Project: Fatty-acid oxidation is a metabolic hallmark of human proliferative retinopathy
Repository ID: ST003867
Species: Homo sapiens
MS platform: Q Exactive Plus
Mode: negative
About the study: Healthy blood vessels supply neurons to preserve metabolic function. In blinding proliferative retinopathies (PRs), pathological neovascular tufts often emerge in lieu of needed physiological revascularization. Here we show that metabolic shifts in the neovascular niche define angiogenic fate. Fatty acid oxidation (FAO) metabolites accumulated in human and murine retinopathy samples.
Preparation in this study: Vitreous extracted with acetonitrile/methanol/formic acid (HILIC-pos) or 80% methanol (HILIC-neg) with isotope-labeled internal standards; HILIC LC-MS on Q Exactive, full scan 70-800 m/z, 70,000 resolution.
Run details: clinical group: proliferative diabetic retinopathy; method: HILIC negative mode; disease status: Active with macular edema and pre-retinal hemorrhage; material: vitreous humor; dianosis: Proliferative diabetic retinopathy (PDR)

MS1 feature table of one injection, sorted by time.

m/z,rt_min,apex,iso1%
175.035,2.34,1.8e5,-
212.061,2.36,3.0e5,-
305.082,2.36,1.3e5,-
141.001,2.36,1.2e5,-
100.934,2.38,6.4e5,-
201.989,2.38,2.2e5,-
101.024,2.38,1.3e6,-
109.996,2.38,2.3e5,-
175.050,2.38,1.9e5,-
71.014,2.39,8.7e5,-
156.944,2.39,2.3e5,-
85.029,2.39,3.5e5,-
146.082,2.40,6.3e5,-
125.024,2.40,1.5e5,-
131.091,2.40,1.1e6,-
143.035,2.40,7.6e5,-
155.002,2.40,6.1e5,-
141.001,2.41,1.3e5,-
119.017,2.41,6.9e5,-
212.062,2.41,2.3e5,-
175.037,2.41,1.8e5,-
146.082,2.42,7.8e5,-
229.058,2.42,6.8e5,9
205.160,2.42,1.9e5,-
121.030,2.42,1.7e5,-
312.987,2.42,1.4e5,-
182.979,2.42,1.3e5,-
175.036,2.42,2.2e5,-
116.072,2.43,1.9e5,-
130.082,2.44,2.1e5,-
109.996,2.44,2.9e5,-
101.024,2.45,1.0e6,-
286.046,2.45,1.6e5,-
326.146,2.45,1.2e5,-
212.089,2.45,1.2e6,10
310.151,2.46,1.2e6,14
146.082,2.46,1.2e6,9
88.040,2.46,1.1e6,-
377.086,2.46,9.4e5,-
71.014,2.46,6.5e5,-
400.092,2.46,2.5e5,-
343.163,2.46,1.3e5,-
119.035,2.46,7.9e5,-
130.092,2.46,3.2e5,-
131.084,2.46,2.5e5,-
184.096,2.46,2.0e5,-
212.089,2.47,1.4e6,-
342.159,2.47,8.1e5,-
404.105,2.47,5.3e5,-
356.175,2.47,5.3e5,16
379.083,2.47,3.6e5,-
175.051,2.47,2.4e5,-
96.977,2.48,1.2e5,-
88.040,2.48,1.5e6,-
304.053,2.48,4.5e5,-
283.164,2.48,1.2e5,-
177.040,2.49,1.1e6,-
221.067,2.49,2.5e5,-
240.081,2.49,2.1e5,-
202.054,2.49,1.3e5,-
155.002,2.49,5.9e5,-
141.001,2.50,1.3e5,-
378.090,2.50,1.4e5,-
209.074,2.50,1.4e5,-
292.892,2.51,1.7e5,-
132.996,2.51,1.2e5,-
212.067,2.51,7.7e5,-
212.061,2.51,1.7e5,-
181.060,2.51,1.2e5,-
318.068,2.52,2.0e5,-
341.109,2.52,5.0e5,-
130.083,2.52,2.0e5,-
253.021,2.53,1.5e6,-
168.963,2.53,1.3e6,-
100.934,2.53,6.7e5,-
152.044,2.53,2.2e5,-
130.083,2.53,2.0e5,-
472.179,2.53,1.7e5,-
212.067,2.54,9.1e5,-
169.963,2.54,1.8e5,-
84.009,2.54,1.6e5,-
254.020,2.54,1.4e5,-
313.042,2.54,1.2e5,-
141.001,2.54,1.2e5,-
299.063,2.54,4.1e5,-
175.051,2.54,2.2e5,-
95.980,2.54,2.2e5,-
246.995,2.54,2.0e5,-
187.973,2.55,1.0e6,-
283.114,2.55,1.8e5,-
401.131,2.55,1.4e5,-
267.036,2.55,5.0e5,-
477.326,2.55,1.3e5,-
130.062,2.55,8.9e5,4
262.231,2.56,1.2e5,-
247.940,2.56,1.2e5,-
232.979,2.58,4.7e5,-
174.962,2.58,2.2e5,-
175.036,2.58,2.4e5,-
281.249,2.58,1.4e5,-
227.202,2.59,1.6e5,-
116.072,2.59,1.1e6,-
155.947,2.60,4.0e5,-
188.978,2.60,1.8e5,-
141.011,2.60,1.2e5,-
175.051,2.61,2.2e5,-
208.935,2.62,2.0e5,-
292.946,2.62,1.7e5,-
76.970,2.63,1.4e6,-
174.955,2.63,9.9e5,-
156.944,2.63,2.5e5,-
330.998,2.63,2.5e5,-
260.956,2.63,1.2e5,-
173.958,2.64,1.5e6,-
232.925,2.64,1.3e6,-
196.994,2.64,3.8e5,-
234.921,2.64,1.7e5,-
85.029,2.64,1.6e5,-
233.924,2.64,2.7e5,-
212.061,2.65,2.0e5,-
130.087,2.65,1.4e6,-
201.026,2.66,2.5e5,-
76.970,2.66,1.3e6,-
117.075,2.66,8.5e5,-
247.041,2.66,6.5e5,9
397.227,2.66,1.7e5,-
217.003,2.66,7.6e5,-
155.002,2.67,6.7e5,-
141.001,2.67,1.6e5,-
271.031,2.67,1.2e5,-
212.061,2.68,2.5e5,-
255.017,2.68,1.2e5,-
246.940,2.68,5.9e5,-
124.122,2.69,1.2e5,-
220.119,2.69,2.3e5,-
287.044,2.69,1.4e5,-
116.067,2.69,2.7e5,-
274.060,2.69,2.5e5,-
116.078,2.69,1.5e5,-
353.201,2.70,3.6e5,27
175.051,2.70,2.2e5,-
261.057,2.70,1.5e5,-
127.001,2.71,5.8e5,-
290.037,2.71,4.0e5,-
117.069,2.71,1.8e5,-
337.206,2.71,1.7e5,-
138.020,2.71,1.3e5,-
356.175,2.71,1.2e5,-
212.061,2.72,3.2e5,-
365.110,2.72,1.8e5,-
212.092,2.72,1.5e5,-
328.144,2.72,1.3e6,11
197.032,2.72,8.8e5,-
250.108,2.72,1.7e5,-
136.991,2.72,1.6e5,-
182.021,2.72,1.2e5,-
76.970,2.73,1.1e6,-
211.065,2.73,4.2e5,-
156.064,2.73,1.6e5,-
137.036,2.73,1.8e5,-
342.159,2.73,9.0e5,17
255.133,2.73,3.6e5,19
170.080,2.73,3.5e5,-
351.094,2.73,2.9e5,-
304.053,2.73,2.8e5,-
157.033,2.73,1.9e5,-
383.120,2.73,1.7e5,-
296.135,2.74,6.9e5,15
127.051,2.74,1.3e5,-
212.065,2.74,5.8e5,-
280.078,2.75,2.0e5,-
309.175,2.75,6.1e5,23
141.001,2.75,1.4e5,-
76.970,2.76,1.0e6,-
119.017,2.76,8.6e5,3
113.022,2.76,8.5e5,-
146.966,2.76,2.0e5,-
256.236,2.76,1.6e5,-
85.029,2.76,1.3e5,-
249.977,2.76,2.6e5,-
205.054,2.76,2.4e5,-
121.030,2.76,1.3e5,-
211.010,2.76,1.8e5,-
177.040,2.77,1.3e6,9
141.011,2.77,4.0e5,-
293.180,2.78,3.5e5,12
247.062,2.78,1.3e5,-
199.171,2.78,1.3e5,-
272.089,2.78,1.2e5,-
175.051,2.78,2.3e5,-
233.046,2.78,2.1e5,-
117.001,2.78,1.9e5,-
202.054,2.78,1.8e5,-
306.149,2.78,1.5e5,-
90.986,2.79,4.3e5,-
416.270,2.79,2.7e5,23
220.065,2.79,2.2e5,-
120.425,2.79,1.3e5,-
271.085,2.80,1.2e6,-
102.056,2.80,5.0e5,-
